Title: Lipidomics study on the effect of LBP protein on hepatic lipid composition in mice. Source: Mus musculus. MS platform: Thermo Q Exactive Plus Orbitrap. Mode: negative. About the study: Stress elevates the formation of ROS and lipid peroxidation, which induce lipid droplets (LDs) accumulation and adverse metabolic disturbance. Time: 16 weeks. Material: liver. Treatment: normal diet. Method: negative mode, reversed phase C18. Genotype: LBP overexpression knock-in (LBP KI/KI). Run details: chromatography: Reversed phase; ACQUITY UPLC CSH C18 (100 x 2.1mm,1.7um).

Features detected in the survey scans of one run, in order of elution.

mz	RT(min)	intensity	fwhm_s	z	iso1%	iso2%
293.210	2.34	4.9e4	22	-	-	-
484.912	2.34	4.0e4	38	-	-	-
245.101	2.34	3.8e4	39	-	-	-
664.416	2.36	1.9e5	12	1	43	-
698.420	2.36	7.1e4	8	-	-	-
253.179	2.36	4.2e4	17	-	-	-
712.219	2.39	5.7e4	14	-	-	-
504.307	2.39	5.5e4	16	-	-	-
238.917	2.39	4.0e4	22	-	-	-
526.348	2.41	1.3e5	11	1	45	-
691.394	2.41	4.7e4	10	-	-	-
297.169	2.41	3.9e4	26	-	-	-
655.418	2.45	7.0e4	12	1	41	-
511.301	2.45	6.0e4	11	-	-	-
423.255	2.48	7.5e4	8	-	-	-
436.281	2.50	1.2e5	12	1	24	-
552.364	2.50	7.0e4	11	-	-	-
416.925	2.50	4.7e4	31	-	-	-
468.832	2.52	4.1e4	33	-	-	-
422.942	2.54	8.1e4	59	-	-	-
438.296	2.54	4.4e4	11	-	-	-
213.013	2.54	4.3e4	49	-	-	-
603.351	2.54	4.1e4	12	-	-	-
466.291	2.57	2.3e5	12	1	25	-
312.252	2.57	8.4e4	10	-	-	-
618.155	2.59	4.0e4	38	-	-	-
348.938	2.59	3.9e4	29	-	-	-
471.377	2.61	1.5e5	10	1	28	-
762.413	2.61	9.2e4	12	-	-	-
472.334	2.61	4.4e4	12	-	-	-
536.881	2.61	4.2e4	22	-	-	-
553.284	2.64	7.5e4	12	1	40	-
461.349	2.64	5.6e4	10	-	-	-
483.377	2.64	4.6e4	12	-	-	-
360.972	2.66	4.4e4	79	-	-	-
229.996	2.68	4.6e4	68	-	-	-
565.284	2.68	4.6e4	8	-	-	-
634.821	2.68	4.5e4	34	-	-	-
613.333	2.71	1.7e5	12	1	33	-
654.803	2.71	4.4e4	29	-	-	-
